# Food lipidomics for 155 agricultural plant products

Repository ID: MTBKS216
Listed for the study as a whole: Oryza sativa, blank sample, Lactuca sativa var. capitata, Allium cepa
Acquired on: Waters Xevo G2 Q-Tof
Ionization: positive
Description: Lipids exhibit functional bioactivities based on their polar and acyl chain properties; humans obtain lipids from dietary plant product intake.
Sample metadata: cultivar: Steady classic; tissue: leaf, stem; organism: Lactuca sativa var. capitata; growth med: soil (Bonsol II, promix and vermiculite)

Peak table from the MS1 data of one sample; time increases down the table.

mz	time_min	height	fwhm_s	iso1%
409.3872	12.40	3.4e2	3	-
183.1529	12.40	3.3e2	2	-
714.5043	12.41	1.2e3	6	-
715.4949	12.41	5.9e2	2	-
392.2850	12.41	4.4e2	3	-
784.5670	12.41	3.4e2	1	-
871.6032	12.42	4.0e2	2	-
199.1730	12.42	3.1e2	2	-
690.5058	12.42	8.2e2	3	-
169.1370	12.43	6.0e2	2	-
695.4468	12.43	4.3e2	4	-
188.9619	12.43	9.5e2	3	-
170.1311	12.44	1.1e3	3	-
149.9221	12.44	4.4e2	2	-
147.9301	12.45	1.0e3	3	-
125.1036	12.45	4.3e2	1	-
171.1489	12.45	5.2e2	2	-
758.5587	12.45	3.8e2	5	-
575.5009	12.46	5.0e2	1	-
147.9347	12.47	1.0e3	2	-
241.2000	12.47	7.5e2	1	-
129.1038	12.47	3.9e2	4	-
871.5480	12.47	6.1e2	2	-
715.4971	12.47	4.6e2	2	40
392.2892	12.47	4.2e2	2	-
892.5220	12.47	3.4e2	3	-
170.1221	12.47	3.2e2	3	-
715.5129	12.48	6.8e2	2	-
872.5819	12.48	5.4e2	5	-
691.5028	12.48	5.4e2	2	-
241.2019	12.48	3.9e2	2	-
188.9583	12.48	9.7e2	7	-
190.9603	12.48	6.9e2	4	-
712.5065	12.48	4.2e2	2	-
199.1652	12.48	3.7e2	2	-
207.1605	12.49	4.1e2	2	-
171.1450	12.49	3.8e2	2	-
871.5725	12.49	7.2e2	9	-
894.5447	12.49	3.2e2	4	-
536.4473	12.49	3.1e2	2	-
714.4973	12.50	1.1e3	3	-
391.2799	12.50	1.3e3	3	-
139.1248	12.50	5.5e2	2	-
535.4345	12.50	4.7e2	2	-
872.5640	12.51	8.1e2	3	-
279.1561	12.52	4.5e2	2	-
688.4955	12.52	3.7e2	2	-
695.4620	12.53	3.9e2	4	-
169.1361	12.53	5.9e2	4	-
691.5121	12.53	4.9e2	3	-
118.0902	12.53	3.9e2	1	-
151.1209	12.53	3.7e2	3	-
170.1333	12.54	8.1e2	2	-
893.5381	12.54	4.1e2	6	-
690.5028	12.55	1.1e3	9	-
688.4849	12.55	4.5e2	3	47
758.5550	12.55	4.2e2	2	-
167.0317	12.55	3.5e2	2	-
185.1166	12.55	3.1e2	1	-
392.2948	12.56	3.4e2	3	-
391.2840	12.57	1.3e3	6	34
892.5269	12.57	4.5e2	3	-
536.4316	12.57	5.5e2	2	-
696.4481	12.57	4.1e2	1	57
170.1282	12.58	1.1e3	3	-
169.1332	12.58	6.8e2	2	-
782.5667	12.58	4.5e2	3	-
715.5010	12.58	4.0e2	3	-
719.4500	12.58	3.7e2	3	-
712.4792	12.59	6.7e2	4	-
716.5148	12.59	5.9e2	4	-
691.5133	12.59	4.3e2	3	-
697.4807	12.59	3.6e2	1	-
241.2057	12.60	4.3e2	1	-
149.9314	12.61	1.3e3	11	-
149.0213	12.61	5.8e2	2	-
758.5576	12.61	3.9e2	1	37
391.2928	12.61	6.3e2	3	-
871.5808	12.62	5.2e2	3	-
169.1354	12.62	6.4e2	4	-
391.2780	12.63	9.9e2	2	-
717.4419	12.63	3.7e2	2	-
188.9549	12.64	9.3e2	2	-
155.1162	12.64	3.8e2	1	-
125.1079	12.65	4.9e2	1	-
171.1323	12.65	4.9e2	2	-
691.5216	12.65	4.7e2	2	-
715.5029	12.65	6.9e2	2	-
673.4724	12.65	6.4e2	4	-
139.1225	12.65	3.3e2	4	-
719.4552	12.66	3.9e2	2	63
689.4976	12.66	3.0e2	1	-
718.5440	12.66	3.1e2	4	-
171.1479	12.66	5.6e2	2	-
199.1727	12.67	5.7e2	2	-
693.4512	12.67	3.5e2	3	-
719.4695	12.68	3.6e2	2	-
241.2025	12.69	3.7e2	2	-
714.5069	12.69	1.5e3	6	-
719.4505	12.69	3.3e2	2	-
118.0855	12.69	3.1e2	6	-
689.4764	12.70	3.9e2	1	-
712.4856	12.70	8.8e2	4	-
688.4788	12.70	3.4e2	3	-
673.4851	12.71	5.3e2	2	-
171.1523	12.72	3.0e2	2	-
575.5121	12.72	6.3e2	3	-
710.4786	12.72	5.2e2	3	-
190.9502	12.73	8.5e2	3	-
719.4663	12.73	3.4e2	3	-
599.5045	12.74	3.7e2	2	-
190.9594	12.74	9.5e2	6	-
689.4864	12.75	4.5e2	4	-
715.5129	12.75	7.1e2	2	-
695.4436	12.75	5.8e2	3	-
575.5043	12.75	4.9e2	8	-
147.9309	12.76	1.0e3	10	-
129.1014	12.76	5.1e2	5	-
697.4721	12.76	4.6e2	3	-
170.1280	12.76	8.7e2	2	-
871.5568	12.76	6.3e2	3	-
169.1319	12.76	5.3e2	3	-
188.9592	12.77	8.6e2	3	-
183.1478	12.77	5.9e2	2	-
717.4588	12.77	3.1e2	3	-
712.4955	12.78	1.2e3	2	-
688.4838	12.78	8.4e2	2	-
695.4674	12.78	8.0e2	3	-
713.4935	12.79	6.0e2	2	-
575.5203	12.79	3.3e2	2	-
111.0905	12.80	3.3e2	4	-
720.4814	12.80	5.0e2	2	-
149.0196	12.81	4.0e2	1	-
674.4845	12.81	3.7e2	2	-
688.4923	12.81	7.8e2	3	-
673.4765	12.81	4.2e2	4	-
170.1283	12.82	1.1e3	2	-
716.5127	12.82	3.7e2	2	-
190.9601	12.82	7.0e2	4	-
717.4411	12.83	5.0e2	2	-
692.5220	12.84	3.0e2	2	-
139.1192	12.84	3.0e2	2	-
697.4859	12.86	7.7e2	3	-
118.0857	12.86	4.0e2	3	-
190.9561	12.86	1.0e3	4	-
710.4729	12.86	3.6e2	3	-
691.5094	12.89	5.8e2	7	-
188.9546	12.89	8.3e2	3	-
710.4873	12.89	3.7e2	2	-
1276.0650	12.89	4.8e2	2	-
715.5057	12.90	6.2e2	4	-
575.4961	12.90	3.5e2	4	-
171.1470	12.90	3.3e2	3	-
692.5269	12.90	3.0e2	1	-
1271.3996	12.92	3.0e2	1	-
712.4994	12.92	1.1e3	2	43
170.1301	12.93	8.9e2	6	-
147.9301	12.93	7.1e2	4	-
1276.0579	12.94	5.7e2	2	-
149.0222	12.94	4.1e2	2	-
697.4923	12.94	3.2e2	3	-
1275.7470	12.94	3.4e2	1	-
1275.3878	12.95	3.1e2	2	117
207.1564	12.95	3.1e2	7	-
715.5103	12.95	6.5e2	1	-
714.5242	12.96	8.0e2	2	-
190.9601	12.96	6.8e2	2	-
1271.0607	12.96	3.7e2	5	-
1276.7216	12.96	3.3e2	4	-
186.0451	12.96	6.7e2	4	-
1270.7306	12.96	3.7e2	5	-
118.0858	12.96	5.5e2	4	-
1271.3854	12.96	3.5e2	1	-
190.9567	12.97	8.6e2	5	-
712.4881	12.97	7.6e2	2	-
1271.0709	12.97	5.2e2	1	-
170.1251	12.99	6.4e2	4	-
186.0422	13.00	5.2e2	3	-
144.9781	13.01	4.4e2	2	-
149.9332	13.02	7.6e2	3	-
188.9607	13.02	7.2e2	4	-
170.1300	13.02	6.5e2	3	-
149.9303	13.03	1.6e3	3	-
1276.0500	13.03	7.1e2	2	-
714.5012	13.03	6.8e2	2	37
200.0602	13.04	6.5e2	3	-
714.5181	13.04	5.8e2	3	-
129.1033	13.04	6.0e2	1	-
186.0382	13.04	3.5e2	2	-
1276.3837	13.05	5.3e2	3	-
144.9848	13.05	5.0e2	3	-
1275.7460	13.05	4.2e2	2	-
171.1470	13.05	3.6e2	2	-
188.9572	13.06	5.9e2	3	-
118.0862	13.06	3.4e2	3	-
690.5136	13.07	5.2e2	5	-
167.0109	13.09	3.4e2	3	-
200.0569	13.09	4.7e2	2	-
714.5047	13.10	4.6e2	4	-
149.9314	13.12	8.5e2	12	-
